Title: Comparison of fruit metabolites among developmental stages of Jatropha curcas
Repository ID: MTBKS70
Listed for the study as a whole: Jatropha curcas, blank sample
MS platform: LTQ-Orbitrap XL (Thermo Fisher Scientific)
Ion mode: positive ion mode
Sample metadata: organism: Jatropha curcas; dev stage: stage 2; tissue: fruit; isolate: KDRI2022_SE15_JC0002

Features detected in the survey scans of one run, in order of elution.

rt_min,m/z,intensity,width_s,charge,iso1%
8.11,193.070,1.0e5,7,-,-
8.11,251.016,9.3e4,37,-,-
8.11,363.014,7.6e4,26,-,-
8.11,217.118,6.6e4,46,-,-
8.17,201.993,1.9e5,54,-,-
8.17,221.024,9.0e4,58,-,-
8.20,171.149,4.5e5,706,-,-
8.23,811.919,4.7e5,111,-,-
8.23,169.013,1.2e5,32,-,-
8.26,242.990,3.5e5,32,1,8
8.29,265.092,5.5e5,30,1,11
8.29,354.085,6.8e4,19,-,-
8.32,227.016,1.5e5,34,-,-
8.32,205.034,1.1e5,28,-,-
8.32,315.071,1.1e5,82,-,-
8.32,113.023,9.2e4,32,-,-
8.36,134.987,2.0e5,56,-,-
8.36,170.081,1.3e5,32,-,-
8.36,133.032,1.2e5,30,-,-
8.36,134.063,1.0e5,138,-,-
8.36,297.039,6.8e4,51,-,-
8.39,127.039,4.9e5,13,-,-
8.39,187.024,2.5e5,30,1,9
8.39,130.008,1.5e5,60,-,-
8.42,177.034,3.8e5,37,-,-
8.45,385.092,7.1e4,38,-,-
8.48,372.545,1.0e5,19,2,25
8.48,176.032,9.6e4,49,-,-
8.51,251.034,1.7e5,54,-,-
8.51,143.040,7.3e4,58,-,-
8.51,179.013,6.9e4,50,-,-
8.51,215.139,6.9e4,47,-,-
8.55,136.062,5.1e5,19,-,-
8.55,834.407,7.1e4,102,-,-
8.58,177.034,4.0e5,22,-,-
8.58,819.415,1.2e5,99,-,-
8.58,130.526,6.9e4,28,-,-
8.61,117.055,1.4e5,42,-,-
8.61,204.027,1.2e5,47,-,-
8.64,297.058,1.2e5,49,-,-
8.67,136.062,5.5e5,11,1,5
8.67,135.065,3.1e5,33,1,6
8.67,141.959,1.2e5,54,-,-
8.67,218.060,1.1e5,60,-,-
8.67,229.155,9.2e4,40,-,-
8.67,112.051,8.3e4,17,-,-
8.67,133.032,6.8e4,20,-,-
8.70,244.093,2.7e5,19,1,11
8.70,351.050,1.8e5,18,-,-
8.70,1118.723,1.8e5,118,-,-
8.70,205.029,1.0e5,17,-,-
8.70,256.081,8.5e4,17,-,-
8.70,182.985,7.7e4,56,-,-
8.73,235.176,6.8e4,18,-,-
8.77,397.056,2.1e5,20,1,11
8.83,256.129,6.8e5,36,1,10
8.83,306.987,1.4e5,43,1,28
8.83,309.021,1.2e5,17,-,-
8.83,612.607,1.1e5,17,-,-
8.83,233.113,6.8e4,20,-,-
8.83,307.024,6.7e4,11,-,-
8.83,379.045,6.5e4,20,-,-
8.86,589.083,1.0e5,43,-,-
8.92,160.097,6.5e5,12,1,9
8.94,246.145,7.0e4,25,-,-
9.00,407.043,3.7e5,23,1,12
9.00,147.029,3.5e5,12,1,9
9.00,129.018,1.9e5,21,-,-
9.00,219.134,1.8e5,21,1,13
9.00,238.092,1.7e5,23,1,11
9.00,793.073,1.5e5,16,1,21
9.00,157.013,1.4e5,17,-,-
9.00,210.056,1.2e5,16,-,-
9.00,210.065,1.2e5,17,-,-
9.03,385.061,3.8e5,14,1,10
9.03,402.088,2.7e5,16,1,13
9.03,599.058,2.0e5,16,1,19
9.03,500.048,1.9e5,14,2,35
9.03,437.973,1.5e5,26,-,-
9.03,906.429,1.5e5,30,-,-
9.03,631.007,1.3e5,16,1,27
9.03,615.035,1.3e5,21,-,-
9.03,423.017,1.1e5,17,-,-
9.03,817.031,9.0e4,17,-,-
9.03,621.052,7.8e4,17,1,32
9.06,404.035,3.8e5,17,2,30
9.06,438.981,3.5e5,23,1,13
9.06,187.126,1.4e5,46,-,-
9.06,676.616,7.4e4,28,-,-
9.09,188.128,5.3e5,19,1,10
9.09,1101.696,4.5e5,273,-,-
9.09,1103.702,1.0e5,127,-,-
9.09,210.066,9.1e4,19,-,-
9.11,407.031,1.3e5,26,-,-
9.11,302.039,8.1e4,25,-,-
9.14,212.008,3.4e5,32,2,17
9.14,287.980,1.4e5,48,-,-
9.14,906.930,1.2e5,30,2,58
9.17,136.508,1.7e5,30,-,-
9.17,145.513,9.2e4,42,-,-
9.20,540.612,4.5e5,117,3,78
9.20,127.039,3.7e5,16,-,-
9.20,545.944,8.2e4,50,-,-
9.23,323.055,2.4e5,55,-,-
9.23,281.008,9.9e4,54,-,-
9.23,119.107,9.6e4,157,-,-
9.27,157.021,1.3e5,52,-,-
9.27,612.607,9.9e4,32,-,-
9.32,130.086,3.6e5,23,1,8
9.32,309.021,1.7e5,23,-,-
9.35,163.060,7.1e5,106,-,-
9.35,127.039,5.1e5,14,-,-
9.35,201.993,1.0e5,30,-,-
9.35,206.026,6.5e4,25,-,-
9.38,397.055,2.7e5,23,1,12
9.38,612.941,9.8e4,34,-,-
9.38,235.185,8.8e4,28,-,-
9.38,235.175,8.2e4,44,-,-
9.41,251.034,1.3e5,23,-,-
9.44,223.058,7.9e4,23,-,-
9.44,176.032,7.0e4,22,-,-
9.47,177.034,4.2e5,22,-,-
9.47,130.008,1.4e5,29,-,-
9.47,269.247,9.4e4,265,-,-
9.47,297.058,9.1e4,28,-,-
9.47,1146.754,6.7e4,21,-,-
9.47,182.985,6.6e4,27,-,-
9.50,241.216,8.1e4,44,-,-
9.53,607.208,2.9e5,7,1,21
9.53,624.234,2.5e5,7,-,-
9.53,255.232,2.3e5,325,-,-
9.53,134.987,2.2e5,23,-,-
9.53,146.092,1.6e5,7,-,-
9.53,218.060,1.3e5,29,-,-
9.53,141.959,1.1e5,23,-,-
9.53,204.027,1.0e5,25,-,-
9.53,106.992,7.2e4,18,-,-
9.56,356.119,1.3e5,9,-,-
9.56,177.039,1.2e5,7,-,-
9.56,1123.678,9.0e4,32,-,-
9.56,348.140,8.7e4,11,-,-
9.59,522.203,4.6e5,7,1,22
9.59,144.605,2.5e5,7,-,-
9.59,159.113,2.4e5,7,-,-
9.59,348.070,2.3e5,7,-,-
9.59,244.129,2.0e5,7,-,-
9.59,162.112,1.6e5,7,-,-
9.59,220.118,1.4e5,7,-,-
9.59,222.097,1.3e5,7,-,-
9.59,219.134,1.3e5,9,-,-
9.59,725.234,1.2e5,5,-,-
9.59,378.151,1.2e5,7,-,-
9.59,325.113,1.2e5,7,-,-
9.59,742.261,1.2e5,5,-,-
9.59,205.029,1.1e5,5,-,-
9.59,174.118,1.1e5,9,-,-
9.59,256.139,1.1e5,5,-,-
9.59,239.112,9.7e4,5,-,-
9.59,356.352,8.8e4,8,-,-
9.59,487.165,7.8e4,8,-,-
9.59,144.065,7.8e4,10,-,-
9.59,206.139,7.3e4,8,-,-
9.59,354.139,7.1e4,7,-,-
9.59,526.338,6.7e4,7,-,-
9.62,664.116,6.8e5,7,-,-
9.62,189.123,5.8e5,7,-,-
9.62,133.032,5.5e5,7,-,-
9.62,187.108,5.4e5,10,1,6
9.62,117.055,4.4e5,8,-,-
9.62,463.167,4.3e5,5,-,-
9.62,218.102,4.2e5,7,-,-
9.62,175.108,3.8e5,7,-,-
9.62,168.065,2.9e5,7,-,-
9.62,148.097,2.5e5,7,-,-
9.62,104.053,2.4e5,7,-,-
9.62,262.140,1.7e5,8,-,-
9.62,147.065,1.7e5,7,-,-
9.62,252.637,1.7e5,7,-,-
9.62,231.097,1.6e5,7,-,-
9.62,152.071,1.3e5,7,-,-
9.62,148.043,9.9e4,7,-,-
9.62,333.177,9.6e4,5,-,-
9.62,342.085,8.2e4,8,-,-
9.62,129.055,8.2e4,17,-,-
9.65,124.039,4.7e5,7,-,-
9.65,333.081,1.7e5,10,-,-
9.65,227.016,1.6e5,8,-,-
9.65,139.050,1.2e5,5,-,-
9.67,187.024,6.1e5,7,1,7
9.67,147.029,5.7e5,5,1,7
9.67,169.013,2.4e5,7,-,-
9.67,205.034,2.1e5,7,-,-
9.67,157.013,2.1e5,7,-,-
9.67,328.089,1.7e5,8,-,-
9.67,242.990,1.7e5,7,-,-
9.67,173.056,1.6e5,8,-,-
9.67,113.023,1.4e5,7,-,-
9.67,314.021,1.2e5,7,-,-
9.67,266.123,1.1e5,8,-,-
9.67,246.145,9.1e4,8,-,-
